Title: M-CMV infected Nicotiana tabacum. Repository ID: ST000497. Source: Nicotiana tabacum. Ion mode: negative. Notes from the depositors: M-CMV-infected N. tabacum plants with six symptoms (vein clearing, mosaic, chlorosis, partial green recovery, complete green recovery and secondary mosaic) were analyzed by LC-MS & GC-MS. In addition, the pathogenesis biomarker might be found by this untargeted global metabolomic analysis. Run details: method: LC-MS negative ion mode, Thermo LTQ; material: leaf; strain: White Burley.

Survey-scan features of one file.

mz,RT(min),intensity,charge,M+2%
581.3,2.78,8.6e2,-,-
520.8,2.78,8.4e2,-,-
449.2,2.79,3.9e3,1,-
801.8,2.79,2.2e3,-,-
224.1,2.79,2.0e3,-,-
494.3,2.79,1.8e3,-,-
533.3,2.79,1.1e3,-,-
303.2,2.79,9.9e2,-,-
395.1,2.80,4.2e3,-,-
549.2,2.80,2.5e3,-,-
441.1,2.80,1.5e3,-,-
394.1,2.80,9.8e2,-,-
788.0,2.80,9.2e2,1,-
697.0,2.81,3.1e3,1,-
417.1,2.82,3.7e3,-,-
372.6,2.82,1.1e3,-,-
538.2,2.82,9.1e2,-,-
514.3,2.82,8.9e2,-,-
370.4,2.82,8.9e2,-,-
515.1,2.83,6.9e3,-,-
415.2,2.83,4.9e3,1,-
476.1,2.83,1.9e3,1,-
160.3,2.83,1.7e3,-,-
453.2,2.84,2.6e3,-,-
767.1,2.84,2.3e3,-,-
188.1,2.84,9.5e2,-,-
401.1,2.84,3.6e3,1,-
425.2,2.84,1.9e3,-,-
501.3,2.84,1.1e3,-,-
766.7,2.84,1.1e3,-,-
639.5,2.84,9.6e2,-,-
566.4,2.84,8.6e2,-,-
395.1,2.85,4.3e3,-,-
389.2,2.85,1.6e3,1,-
265.2,2.85,1.2e3,-,-
268.1,2.85,9.6e2,-,-
247.1,2.86,2.9e3,1,-
176.1,2.86,1.1e3,-,-
303.2,2.87,5.6e3,1,-
361.2,2.87,2.3e3,-,-
479.4,2.87,2.2e3,-,-
807.3,2.87,2.1e3,1,-
263.1,2.87,1.8e3,-,-
701.5,2.87,1.1e3,-,-
313.2,2.87,1.1e3,-,-
429.2,2.87,1.0e3,-,-
511.1,2.87,1.0e3,-,-
388.5,2.87,9.5e2,-,-
649.3,2.87,9.4e2,-,-
519.3,2.87,9.0e2,-,-
287.1,2.87,8.4e2,-,-
498.3,2.88,3.1e3,-,-
472.4,2.88,3.1e3,-,-
373.3,2.88,1.4e3,-,-
455.2,2.88,1.1e3,-,-
273.1,2.88,9.2e2,-,-
846.2,2.88,8.5e2,-,-
232.1,2.88,8.5e2,-,-
449.2,2.88,2.8e3,-,-
593.5,2.88,1.8e3,1,-
236.8,2.88,1.6e3,-,-
413.3,2.88,9.7e2,-,-
504.4,2.88,9.5e2,-,-
469.2,2.88,9.4e2,-,-
295.2,2.88,9.2e2,-,-
356.7,2.88,8.6e2,-,-
430.5,2.89,3.0e3,-,-
836.9,2.89,2.4e3,-,-
414.4,2.89,1.9e3,-,-
386.3,2.89,1.8e3,-,-
431.3,2.89,1.5e3,-,-
659.1,2.89,8.3e2,-,-
450.2,2.90,1.7e3,-,-
299.2,2.90,1.5e3,-,-
409.2,2.90,1.1e3,-,-
371.1,2.90,9.3e2,-,-
577.2,2.90,8.9e2,-,-
893.2,2.90,8.8e2,-,-
229.0,2.91,2.8e3,-,-
264.2,2.91,9.3e2,-,-
458.3,2.91,8.9e2,-,-
641.4,2.92,3.2e3,1,-
342.9,2.92,2.4e3,-,-
296.1,2.92,1.9e3,-,-
333.1,2.92,1.3e3,-,-
563.4,2.92,1.3e3,-,-
300.2,2.92,1.3e3,-,-
721.3,2.92,1.1e3,1,-
436.4,2.92,1.1e3,-,-
716.3,2.92,1.1e3,1,-
586.1,2.92,9.6e2,-,-
709.4,2.92,9.6e2,1,-
360.2,2.92,9.1e2,-,-
405.3,2.92,2.0e3,-,-
379.3,2.92,2.0e3,1,-
493.2,2.92,1.6e3,-,-
494.9,2.92,1.5e3,1,-
663.3,2.92,1.3e3,-,-
377.0,2.92,1.2e3,-,-
406.3,2.92,1.0e3,-,-
630.3,2.92,9.9e2,-,-
578.3,2.92,9.6e2,-,-
462.4,2.92,9.3e2,-,-
261.9,2.93,3.9e3,-,-
236.0,2.93,2.5e3,-,-
415.4,2.93,2.5e3,-,-
363.2,2.93,2.3e3,1,-
438.4,2.93,2.0e3,-,-
258.1,2.93,1.7e3,-,-
259.1,2.93,1.7e3,-,-
857.1,2.93,1.6e3,1,-
463.4,2.93,1.3e3,1,-
839.3,2.93,1.0e3,-,-
384.5,2.93,9.9e2,-,-
715.5,2.93,9.1e2,-,-
434.4,2.93,8.7e2,-,-
382.2,2.93,8.5e2,-,-
660.3,2.93,8.4e2,-,-
602.2,2.94,6.3e3,1,-
261.1,2.94,5.8e3,-,-
821.0,2.94,5.3e3,1,-
621.2,2.94,5.2e3,-,-
284.1,2.94,4.5e3,1,-
634.2,2.94,4.2e3,1,-
636.3,2.94,4.0e3,1,-
437.2,2.94,3.9e3,-,-
819.1,2.94,3.5e3,1,-
439.1,2.94,3.1e3,1,-
234.0,2.94,2.9e3,-,-
281.2,2.94,2.3e3,-,-
623.2,2.94,2.2e3,-,-
841.1,2.94,1.9e3,-,-
433.3,2.94,1.7e3,-,-
451.1,2.94,1.6e3,-,-
286.1,2.94,1.5e3,-,-
272.1,2.94,1.4e3,-,-
378.3,2.94,1.4e3,-,-
644.1,2.94,1.1e3,-,-
825.2,2.94,8.9e2,-,-
860.2,2.94,8.2e2,-,-
607.4,2.94,5.4e3,-,-
216.2,2.94,3.4e3,-,-
286.2,2.94,2.9e3,-,-
471.1,2.94,2.8e3,-,-
385.3,2.94,1.7e3,-,-
638.3,2.94,1.5e3,-,-
640.1,2.94,1.4e3,-,-
562.4,2.94,1.1e3,-,-
257.2,2.94,1.0e3,-,-
442.2,2.94,1.0e3,-,-
362.2,2.94,9.4e2,-,-
312.4,2.95,2.7e3,-,-
313.1,2.95,2.7e3,-,-
467.3,2.95,2.6e3,-,-
322.1,2.95,2.0e3,1,-
305.2,2.95,1.7e3,-,-
332.1,2.95,1.6e3,-,-
347.2,2.95,1.3e3,1,26
726.4,2.95,1.2e3,-,-
491.3,2.95,8.2e2,-,-
215.1,2.96,2.3e3,-,-
666.4,2.96,1.0e3,-,-
350.8,2.97,2.4e3,-,-
725.2,2.97,1.3e3,-,-
316.3,2.97,8.9e2,-,-
414.3,2.98,5.3e3,-,-
566.4,2.98,1.4e3,-,-
379.3,2.98,9.6e2,-,-
563.3,2.98,9.6e2,-,-
564.4,2.98,1.1e3,-,-
727.2,2.98,9.9e2,-,-
510.5,2.98,9.2e2,-,-
801.1,2.98,9.2e2,-,-
377.1,2.98,8.4e2,-,-
787.4,2.98,8.3e2,-,-
519.1,2.99,2.6e3,1,-
764.6,2.99,1.5e3,-,-
296.3,2.99,1.1e3,-,-
498.5,2.99,1.1e3,-,-
786.4,2.99,9.2e2,-,-
744.1,2.99,8.3e2,-,-
907.2,3.00,1.8e3,-,-
366.3,3.00,1.7e3,-,-
400.6,3.01,1.5e3,-,-
251.1,3.01,1.1e3,-,-
329.1,3.01,1.1e3,-,-
331.1,3.02,4.9e3,1,9
250.2,3.02,3.1e3,-,-
411.2,3.02,2.2e3,1,-
481.2,3.02,3.9e3,1,-
385.4,3.02,3.1e3,-,-
220.1,3.02,2.7e3,-,-
513.3,3.02,1.1e3,-,-
686.3,3.03,6.8e3,1,-
341.2,3.03,2.4e3,1,-
224.1,3.03,1.3e3,-,-
397.0,3.03,1.1e3,-,-
477.3,3.04,3.1e3,1,-
375.2,3.04,2.6e3,-,-
504.4,3.04,1.4e3,-,-
